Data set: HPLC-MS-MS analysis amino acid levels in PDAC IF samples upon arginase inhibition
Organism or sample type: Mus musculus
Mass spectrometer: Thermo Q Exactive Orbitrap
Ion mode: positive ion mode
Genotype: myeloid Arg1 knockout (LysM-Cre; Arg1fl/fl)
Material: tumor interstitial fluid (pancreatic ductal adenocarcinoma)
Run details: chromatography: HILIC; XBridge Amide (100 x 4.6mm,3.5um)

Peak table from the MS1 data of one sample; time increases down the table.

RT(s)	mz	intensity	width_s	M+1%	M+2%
443	339.164	6.7e4	7	-	-
443	140.010	6.4e4	8	-	-
443	139.130	5.9e4	14	-	-
443	202.155	3.4e4	7	-	-
445	180.145	2.1e5	19	-	-
445	260.990	1.7e5	10	-	-
445	259.165	1.6e5	10	-	-
445	332.146	1.5e5	7	-	-
445	245.016	1.4e5	8	-	-
445	276.964	1.1e5	7	-	-
445	217.118	1.0e5	8	-	-
445	136.076	8.1e4	15	-	-
445	98.984	6.7e4	11	-	-
445	187.171	6.0e4	6	-	-
445	115.050	4.5e4	16	-	-
445	239.149	4.4e4	45	-	-
445	337.142	4.1e4	10	-	-
446	132.098	6.3e5	13	-	-
446	74.096	4.5e5	82	-	-
446	319.010	4.4e5	18	-	-
446	381.210	3.7e5	14	9	-
446	100.076	2.3e5	27	-	-
446	185.128	2.1e5	14	-	-
446	273.048	1.8e5	11	-	-
446	301.152	1.8e5	16	-	-
446	106.086	1.6e5	38	-	-
446	341.290	1.5e5	8	-	-
446	470.369	1.3e5	8	-	-
446	331.988	1.2e5	13	88	-
446	146.171	1.1e5	14	-	-
446	102.091	9.7e4	27	-	-
446	188.128	9.4e4	15	-	-
446	132.050	9.2e4	19	-	-
446	275.171	9.1e4	10	-	-
446	485.190	8.9e4	8	-	-
446	200.164	7.8e4	30	-	-
446	322.106	7.4e4	8	-	-
446	252.015	6.8e4	24	-	-
446	116.891	6.4e4	28	-	-
446	190.012	6.1e4	6	-	-
446	114.055	5.6e4	39	-	-
446	255.119	5.3e4	14	-	-
446	142.122	5.3e4	14	-	-
446	224.113	5.2e4	7	-	-
446	127.032	4.6e4	25	-	-
446	375.097	4.6e4	10	-	-
446	139.087	4.4e4	13	-	-
446	141.139	3.8e4	14	-	-
446	60.774	3.5e4	6	-	-
446	252.857	3.3e4	6	-	-
447	230.138	4.0e5	8	-	-
447	219.137	1.1e5	7	-	-
447	180.102	8.9e4	10	-	-
447	75.092	6.6e4	16	-	-
447	60.058	6.3e4	45	-	-
447	172.133	5.1e4	17	-	-
447	208.133	4.6e4	6	-	-
447	153.066	4.2e4	14	-	-
447	172.852	4.2e4	18	-	-
447	145.122	3.7e4	7	-	-
449	124.087	3.8e5	25	-	-
449	194.128	1.8e5	11	-	-
449	188.176	1.6e5	16	-	-
449	274.165	1.4e5	8	-	-
449	187.036	9.5e4	21	-	-
449	243.112	9.4e4	6	-	-
449	132.084	9.4e4	20	-	-
449	127.086	9.2e4	44	-	-
449	187.057	8.4e4	8	-	-
449	203.032	8.1e4	6	-	-
449	284.046	6.5e4	7	-	-
449	318.190	5.7e4	13	-	-
449	162.112	4.5e4	7	-	-
449	260.125	4.4e4	11	-	-
449	91.052	4.2e4	18	-	-
450	112.050	6.1e5	10	-	-
450	246.133	5.8e5	8	11	-
450	266.074	3.9e5	10	-	-
450	342.274	3.6e5	10	21	-
450	276.180	3.2e5	10	-	-
450	194.165	2.0e5	11	-	-
450	256.094	1.9e5	10	-	-
450	240.120	1.5e5	8	-	-
450	400.327	1.5e5	10	-	-
450	223.273	1.3e5	16	-	-
450	146.171	1.2e5	9	-	-
450	227.223	9.8e4	18	-	-
450	160.181	7.8e4	10	-	-
450	132.138	6.7e4	10	-	-
450	341.067	6.4e4	10	-	-
450	321.008	5.5e4	24	-	-
450	192.069	5.4e4	6	-	-
450	111.055	4.1e4	16	-	-
450	137.107	3.7e4	14	-	-
450	167.013	3.4e4	7	-	-
452	118.122	2.9e5	11	-	-
452	141.123	2.2e5	20	-	-
452	148.097	2.1e5	11	-	-
452	147.162	2.1e5	14	-	-
452	132.118	1.2e5	24	-	-
452	91.107	1.1e5	17	-	-
452	324.059	8.1e4	7	-	-
452	419.157	5.6e4	11	-	-
453	112.112	3.7e5	14	-	-
453	138.122	2.6e5	10	-	-
453	137.112	1.3e5	19	-	-
453	271.096	1.3e5	16	-	-
453	293.078	1.1e5	17	-	-
453	221.092	1.1e5	11	-	-
453	300.095	9.5e4	9	-	-
453	91.113	8.7e4	28	-	-
453	154.215	8.6e4	17	-	-
453	278.113	8.0e4	11	-	-
453	106.950	7.6e4	19	-	-
453	368.181	5.7e4	13	-	-
453	198.053	5.2e4	7	-	-
453	312.072	5.2e4	14	-	-
453	319.089	5.0e4	10	-	-
453	237.087	5.0e4	6	-	-
453	69.070	5.0e4	6	-	-
453	267.989	4.9e4	19	-	-
453	290.091	4.8e4	13	-	-
453	328.046	4.6e4	6	-	-
453	138.055	4.3e4	11	-	-
453	141.102	4.1e4	10	-	-
453	165.135	3.1e4	16	-	-
455	208.013	4.2e5	9	-	-
455	119.090	3.6e5	6	-	-
455	215.031	3.3e5	9	-	-
455	307.122	2.6e5	13	15	-
455	240.065	1.7e5	34	-	-
455	210.267	1.5e5	16	-	-
455	260.053	1.3e5	11	-	-
455	214.948	1.2e5	7	-	-
455	122.924	1.2e5	19	-	-
455	204.220	9.7e4	17	-	-
455	350.028	9.1e4	6	-	-
455	162.013	7.7e4	9	-	-
455	181.020	7.4e4	27	-	-
455	230.922	6.9e4	7	-	-
455	193.962	6.5e4	6	-	-
455	297.033	6.3e4	6	-	-
455	286.249	6.2e4	10	-	-
455	340.992	6.1e4	13	-	-
455	166.054	6.1e4	13	-	-
455	325.018	6.0e4	16	-	-
455	139.915	6.0e4	34	-	-
455	90.977	5.3e4	14	-	-
455	131.089	5.0e4	11	-	-
455	297.107	4.9e4	6	-	-
455	357.045	4.8e4	9	-	-
455	248.954	4.6e4	7	-	-
455	228.232	3.0e4	11	-	-
456	88.076	2.3e5	99	-	-
456	190.155	1.4e5	11	-	-
456	137.189	5.7e4	14	-	-
457	81.988	2.0e5	41	-	-
457	192.102	1.7e5	9	-	-
457	177.987	1.0e5	9	-	-
457	123.941	4.5e4	20	-	-
457	88.112	3.5e4	9	-	-
457	226.048	3.4e4	14	-	-
459	237.979	6.4e5	24	-	-
459	278.955	5.0e5	20	-	-
459	322.054	4.4e5	10	-	-
459	78.956	3.7e5	21	-	-
459	118.070	3.4e5	7	-	-
459	216.170	2.3e5	7	-	-
459	122.964	2.0e5	20	-	-
459	219.097	1.7e5	7	-	-
459	200.997	1.5e5	31	-	-
459	176.875	1.2e5	14	-	-
459	98.975	1.1e5	14	-	-
459	220.941	1.1e5	20	-	-
459	122.945	8.2e4	21	-	-
459	295.066	8.0e4	8	-	-
459	240.999	7.7e4	21	-	-
459	183.158	7.1e4	7	-	-
459	244.249	6.9e4	17	-	-
459	289.942	6.3e4	5	-	-
459	184.181	5.8e4	34	-	-
459	107.065	5.4e4	11	-	-
459	280.953	5.3e4	15	-	-
459	232.980	5.1e4	13	-	-
459	245.114	4.9e4	23	-	-
459	236.915	4.8e4	13	-	-
459	338.976	4.7e4	10	-	-
460	200.036	6.5e5	10	-	-
460	109.063	5.8e5	11	-	-
460	209.996	5.5e5	8	-	-
460	194.022	4.0e5	10	-	-
460	118.100	3.9e5	5	-	-
460	231.984	3.8e5	10	-	-
460	146.019	3.8e5	23	-	-
460	115.087	3.6e5	23	-	-
460	262.982	3.3e5	17	-	-
460	160.901	3.3e5	20	-	-
460	94.930	2.9e5	23	-	-
460	155.075	2.4e5	10	-	-
460	144.927	2.3e5	19	-	-
